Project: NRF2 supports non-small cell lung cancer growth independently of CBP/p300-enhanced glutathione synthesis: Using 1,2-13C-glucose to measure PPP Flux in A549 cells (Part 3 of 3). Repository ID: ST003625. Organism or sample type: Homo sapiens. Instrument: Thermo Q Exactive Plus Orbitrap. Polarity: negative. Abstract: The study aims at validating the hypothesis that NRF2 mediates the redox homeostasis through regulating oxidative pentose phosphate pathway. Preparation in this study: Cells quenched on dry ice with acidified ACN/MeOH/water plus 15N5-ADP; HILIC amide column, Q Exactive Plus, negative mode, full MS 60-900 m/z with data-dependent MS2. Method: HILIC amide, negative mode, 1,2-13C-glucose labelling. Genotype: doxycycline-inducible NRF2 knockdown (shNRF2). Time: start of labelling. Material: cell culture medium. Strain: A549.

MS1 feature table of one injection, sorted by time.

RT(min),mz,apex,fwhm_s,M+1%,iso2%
7.28,135.944,8.1e5,4,-,-
7.29,94.979,1.3e6,6,-,-
7.29,76.969,1.2e5,7,-,-
7.29,172.964,7.6e4,3,-,-
7.30,142.019,3.0e5,19,-,-
7.30,125.899,2.1e5,2,-,-
7.30,117.927,1.1e6,7,-,-
7.30,155.063,1.1e5,7,-,-
7.31,377.062,1.5e5,3,-,-
7.31,137.026,8.2e4,4,-,-
7.31,116.968,7.4e4,7,-,-
7.32,60.019,2.2e5,4,-,-
7.32,60.031,1.5e5,7,-,-
7.33,125.899,1.6e5,2,-,-
7.34,154.940,9.9e4,2,-,-
7.34,137.026,8.3e4,6,-,-
7.34,135.944,8.7e5,2,5,-
7.35,61.019,1.7e5,4,-,-
7.35,173.031,7.6e4,7,-,-
7.35,377.062,1.5e5,2,-,-
7.36,125.899,1.9e5,3,-,-
7.36,202.025,1.1e5,4,-,-
7.37,135.944,8.0e5,2,-,-
7.38,116.933,4.6e5,5,-,-
7.38,154.938,1.1e5,7,-,-
7.38,172.965,7.9e4,7,-,-
7.39,309.101,1.1e5,4,-,-
7.39,125.899,2.1e5,2,-,-
7.40,123.901,5.3e5,23,-,-
7.40,116.933,4.6e5,2,-,-
7.42,60.019,2.3e5,4,-,-
7.42,172.963,7.5e4,6,-,-
7.43,117.927,1.1e6,2,-,-
7.43,172.949,8.4e4,7,-,-
7.43,116.923,7.7e4,13,-,-
7.44,116.933,4.6e5,2,-,-
7.44,125.899,1.9e5,2,-,-
7.45,117.927,1.1e6,2,-,-
7.46,94.979,1.4e6,6,-,-
7.46,125.899,2.0e5,3,-,-
7.47,123.901,5.9e5,6,-,-
7.47,142.019,2.8e5,3,-,-
7.47,155.063,1.1e5,5,-,-
7.47,137.026,1.0e5,5,-,-
7.47,136.990,5.0e5,9,-,-
7.47,116.933,4.7e5,2,-,-
7.47,116.968,7.6e4,5,-,-
7.48,76.969,1.2e5,10,-,-
7.51,135.944,8.5e5,4,-,-
7.51,137.026,7.4e4,1,-,-
7.53,125.899,2.0e5,4,-,-
7.54,76.969,1.2e5,7,-,-
7.56,125.899,1.9e5,2,-,-
7.56,383.066,8.5e4,2,-,-
7.56,137.026,8.1e4,3,-,-
7.56,117.927,1.2e6,5,-,-
7.56,155.063,1.1e5,5,-,-
7.56,116.968,7.5e4,6,-,-
7.57,135.944,7.9e5,2,-,-
7.57,116.933,4.9e5,7,-,-
7.58,94.979,1.3e6,7,-,-
7.58,117.927,1.1e6,1,-,-
7.59,125.899,2.0e5,2,-,-
7.59,137.026,9.5e4,2,-,-
7.60,61.020,1.5e5,3,-,-
7.60,61.971,2.5e5,4,-,-
7.60,243.033,1.0e5,2,-,-
7.61,125.899,2.1e5,2,-,-
7.61,117.927,1.0e6,2,-,-
7.63,116.933,5.4e5,1,-,-
7.63,117.927,1.1e6,1,-,-
7.63,155.005,2.5e5,1,-,-
7.63,155.063,1.1e5,4,-,-
7.63,116.968,7.8e4,4,-,-
7.64,62.003,2.6e5,4,-,-
7.64,123.901,6.0e5,8,-,-
7.64,125.899,1.9e5,2,-,-
7.64,116.933,4.7e5,1,-,-
7.66,135.944,7.6e5,6,-,-
7.67,117.927,1.1e6,4,-,-
7.67,125.899,2.1e5,2,-,-
7.67,172.884,7.7e4,6,-,-
7.68,135.944,8.0e5,1,-,-
7.68,172.964,7.7e4,10,-,-
7.69,142.019,2.7e5,15,-,-
7.70,116.933,5.1e5,3,-,-
7.70,125.899,2.0e5,4,-,-
7.70,99.924,1.2e5,27,-,-
7.71,117.927,1.1e6,3,-,-
7.71,135.944,7.9e5,15,7,-
7.71,155.008,1.0e5,1,-,-
7.71,94.979,1.3e6,5,-,-
7.72,377.396,8.3e4,9,-,-
7.73,125.899,2.2e5,4,-,-
7.73,116.968,8.0e4,6,-,-
7.73,155.063,1.0e5,6,-,-
7.74,142.019,3.1e5,12,-,-
7.75,117.927,1.2e6,4,-,-
7.76,94.979,1.3e6,4,3,-
7.77,60.001,1.6e5,3,-,-
